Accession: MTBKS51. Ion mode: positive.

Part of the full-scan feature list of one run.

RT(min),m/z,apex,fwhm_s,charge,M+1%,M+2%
0.79,1312.259,1.5e2,2,-,-,-
0.79,1220.339,1.5e2,2,-,-,-
0.80,290.841,3.1e3,3,-,-,-
0.80,206.879,1.8e3,3,-,-,-
0.80,542.716,1.2e3,3,1,7,58
0.80,292.844,1.1e3,4,-,-,-
0.80,122.922,1.1e3,3,-,-,-
0.80,458.758,9.1e2,3,-,-,-
0.80,460.760,4.7e2,3,-,-,-
0.80,878.535,2.1e2,3,-,-,-
0.80,374.803,2.0e2,3,-,-,-
0.80,838.507,1.7e2,2,-,-,-
0.80,291.850,1.7e2,3,-,-,-
0.80,546.715,1.6e2,3,-,-,-
0.80,124.924,2.7e2,4,-,-,-
0.80,792.530,1.7e2,2,-,-,-
0.80,876.490,1.5e2,2,-,-,-
0.81,251.028,8.6e2,2,-,-,-
0.81,181.962,6.5e2,2,-,-,-
0.81,112.896,4.7e2,2,-,-,-
0.81,418.946,1.9e2,2,-,-,-
0.82,208.972,8.9e2,2,-,-,-
0.82,213.074,4.1e2,2,-,-,-
0.82,224.987,3.3e2,2,-,-,-
0.84,130.046,5.8e2,4,-,-,-
0.84,175.117,5.6e2,3,-,-,-
0.84,147.075,4.4e2,3,-,-,-
0.84,240.865,2.1e2,2,-,-,-
0.84,174.894,1.9e2,5,-,-,-
0.85,185.034,2.5e2,4,-,-,-
0.85,258.108,2.0e2,3,-,-,-
0.86,148.060,3.0e2,3,-,-,-
0.89,455.106,2.9e2,3,1,17,-
0.90,353.080,2.2e2,2,-,-,-
0.91,263.013,3.3e2,8,-,-,-
0.91,323.068,2.5e2,2,-,-,-
0.92,458.175,3.8e2,3,-,-,-
0.92,383.069,3.6e2,4,-,-,-
0.92,856.058,2.1e2,4,-,-,-
0.92,117.074,1.7e2,3,-,-,-
0.92,427.084,1.6e2,2,-,-,-
0.93,553.104,9.4e2,2,-,-,-
0.93,795.121,7.6e2,2,1,35,38
0.93,438.045,7.5e2,2,1,18,-
0.93,585.094,3.7e2,3,-,-,-
0.93,818.098,3.0e2,2,-,-,-
0.93,543.107,2.9e2,2,-,-,-
0.93,584.111,2.2e2,2,-,-,-
0.93,820.075,2.0e2,2,-,-,-
0.94,358.087,2.7e3,2,-,-,-
0.94,396.043,1.7e3,3,-,-,-
0.94,475.998,1.4e3,3,1,19,28
0.94,913.031,6.0e2,2,-,-,-
0.94,359.096,5.3e2,2,-,-,-
0.94,344.077,5.0e2,2,-,-,-
0.94,182.030,4.6e2,2,-,-,-
0.94,398.045,4.0e2,3,1,16,-
0.94,397.051,3.5e2,3,-,-,-
0.94,197.049,3.3e2,2,-,-,-
0.94,198.043,3.1e2,3,-,-,-
0.94,833.071,3.0e2,2,-,-,-
0.94,899.017,2.9e2,2,-,-,-
0.94,244.091,2.8e2,2,-,-,-
0.94,664.097,2.7e2,3,-,-,-
0.94,461.985,2.4e2,3,-,-,-
0.94,276.001,2.3e2,2,-,-,-
0.94,819.080,2.2e2,2,-,-,-
0.94,177.039,1.8e2,3,-,-,-
0.94,482.093,1.5e2,4,-,-,-
0.94,132.048,1.5e2,2,-,-,-
0.96,513.953,5.8e2,4,1,18,31
1.21,141.018,1.6e2,5,-,-,-
1.21,177.039,1.5e2,5,1,14,-
1.28,382.032,1.5e2,3,-,-,-
1.29,182.030,2.3e2,3,-,-,-
1.30,118.086,1.9e2,3,-,-,-
1.45,310.085,3.7e2,8,1,19,-
1.45,308.071,2.1e3,6,-,-,-
1.45,309.090,6.2e2,8,-,-,-
1.45,179.048,3.8e2,8,-,-,-
1.46,1052.185,2.3e2,4,1,35,35
1.48,745.115,4.4e2,6,1,27,27
1.49,482.096,1.7e2,5,1,23,13
1.55,491.963,2.8e2,8,-,-,-
1.56,396.045,3.4e2,6,1,16,19
1.56,411.001,3.0e2,9,-,-,-
1.56,927.982,2.8e2,5,1,74,51
1.56,475.997,1.7e2,7,-,-,-
1.56,196.042,1.2e3,6,-,-,-
1.56,358.090,1.1e3,6,1,18,14
1.56,795.122,3.7e2,4,1,31,27
1.56,198.042,1.7e2,6,-,-,-
1.67,211.963,1.5e2,6,-,-,-
1.83,332.126,6.1e2,3,1,18,-
1.88,307.072,6.0e2,4,-,-,-
1.88,613.141,4.1e2,3,1,25,14
1.88,484.105,2.2e2,3,1,22,16
1.88,307.578,2.0e2,4,-,-,-
1.88,308.081,1.9e2,5,-,-,-
1.88,182.081,1.8e2,4,1,15,-
1.97,132.100,3.1e2,3,1,10,-
1.97,210.060,3.1e2,4,1,8,10
1.97,372.107,2.5e2,3,-,-,-
2.00,121.064,2.4e2,4,1,8,-
2.05,132.100,3.5e2,3,-,-,-
2.17,180.088,1.8e2,3,-,-,-
2.30,538.110,1.1e3,3,1,26,14
2.37,146.062,3.6e2,4,1,13,-
2.39,226.067,5.7e2,3,1,16,-
2.41,210.074,3.0e2,2,-,-,-
2.55,240.046,5.7e2,3,1,17,-
2.56,166.082,5.8e2,3,-,-,-
2.56,120.079,4.3e2,3,-,-,-
2.63,384.107,1.6e2,3,-,-,-
2.73,125.023,2.5e2,3,-,-,-
2.82,238.092,2.0e2,3,-,-,-
2.82,400.138,1.8e2,3,-,-,-
2.82,188.109,1.6e2,3,-,-,-
2.90,158.962,1.7e2,71,-,-,-
3.04,475.969,3.1e2,5,1,27,43
3.05,342.095,1.4e3,3,1,19,14
3.05,180.048,1.1e3,4,-,-,-
3.05,536.115,1.1e3,3,1,24,17
3.05,763.134,7.9e2,3,1,32,28
3.05,324.087,6.8e2,3,1,17,-
3.05,162.040,4.5e2,4,1,13,12
3.05,616.069,3.4e2,4,1,28,-
3.05,843.086,1.5e2,3,-,-,-
3.06,132.046,4.6e2,4,1,10,5
3.06,374.068,4.2e2,3,-,-,-
3.06,114.037,1.8e2,4,-,-,-
3.06,474.963,1.5e2,4,-,-,-
3.07,395.008,3.3e2,5,-,-,-
3.08,446.010,2.4e2,5,-,-,-
3.22,188.069,3.0e2,3,-,-,-
3.22,205.096,1.5e2,3,-,-,-
3.33,862.187,3.9e2,3,-,-,-
3.33,502.974,2.6e2,4,1,26,27
3.33,817.147,2.6e2,3,-,-,-
3.33,208.062,2.2e2,3,-,-,-
3.33,422.014,1.9e2,4,1,38,-
3.34,414.150,1.2e3,3,1,23,12
3.34,252.104,9.5e2,4,-,-,-
3.34,369.103,8.5e2,3,1,22,-
3.34,130.064,3.7e2,3,1,14,-
3.34,498.158,2.3e2,2,1,24,-
3.34,381.132,1.5e2,3,-,-,-
3.34,548.024,1.5e2,3,-,-,-
3.35,207.055,8.9e2,4,-,-,-
3.35,202.124,3.7e2,3,1,16,8
3.35,253.112,1.5e2,3,-,-,-
3.42,225.075,1.5e2,3,-,-,-
3.42,207.063,2.7e2,3,-,-,-
3.53,113.964,1.5e2,91,-,-,-
3.55,279.133,1.5e2,3,-,-,-
3.60,277.163,1.5e2,3,-,-,-
3.67,369.111,1.8e2,3,-,-,-
3.72,595.147,4.0e2,3,1,32,-
3.73,741.199,1.7e3,3,1,35,11
3.73,433.103,2.8e2,2,-,-,-
3.74,364.118,2.3e2,2,-,-,-
3.81,440.030,3.1e2,4,-,-,-
3.81,795.206,2.8e2,2,1,42,30
3.81,386.114,2.6e2,4,-,-,-
3.81,607.125,2.6e2,3,2,57,-
3.81,411.079,1.9e2,4,-,-,-
3.81,800.178,1.5e2,3,1,59,27
3.82,664.089,4.2e2,3,-,-,-
3.82,635.132,3.7e2,3,-,-,-
3.82,208.071,3.5e2,3,-,-,-
3.82,665.094,3.2e2,3,-,-,-
3.82,404.143,3.0e2,5,-,-,-
3.82,827.139,2.9e2,3,-,-,-
3.82,790.252,2.9e2,3,1,43,-
3.82,441.037,2.8e2,2,-,-,-
3.82,387.117,2.3e2,3,-,-,-
3.82,226.079,2.2e2,4,1,20,-
3.82,826.135,1.8e2,3,-,-,-
3.82,425.075,1.6e2,4,-,-,-
3.83,225.072,1.1e3,3,-,-,-
3.83,224.067,1.8e2,4,-,-,-
3.86,399.113,5.2e2,3,-,-,-
3.86,237.067,4.3e2,3,1,17,-
3.86,160.075,2.6e2,3,-,-,-
3.96,440.029,2.4e2,3,-,-,-
3.96,441.037,1.7e2,3,-,-,-
3.97,207.061,7.2e2,3,-,-,-
3.97,404.145,5.4e2,4,1,21,6
3.97,225.074,4.4e2,3,-,-,-
3.97,795.207,1.6e2,2,-,-,-
4.01,207.136,3.5e2,3,1,16,-
4.15,1343.300,2.0e2,4,1,67,36
4.15,354.111,1.4e2,4,-,-,-
4.16,172.095,2.5e2,3,-,-,-
4.25,595.148,9.3e2,4,1,29,8
4.34,236.179,4.5e2,5,-,-,-
4.44,399.114,3.2e2,3,-,-,-
4.44,237.067,3.1e2,3,1,17,-
4.45,160.076,3.0e2,4,1,16,-
4.55,207.137,1.9e2,3,-,-,-
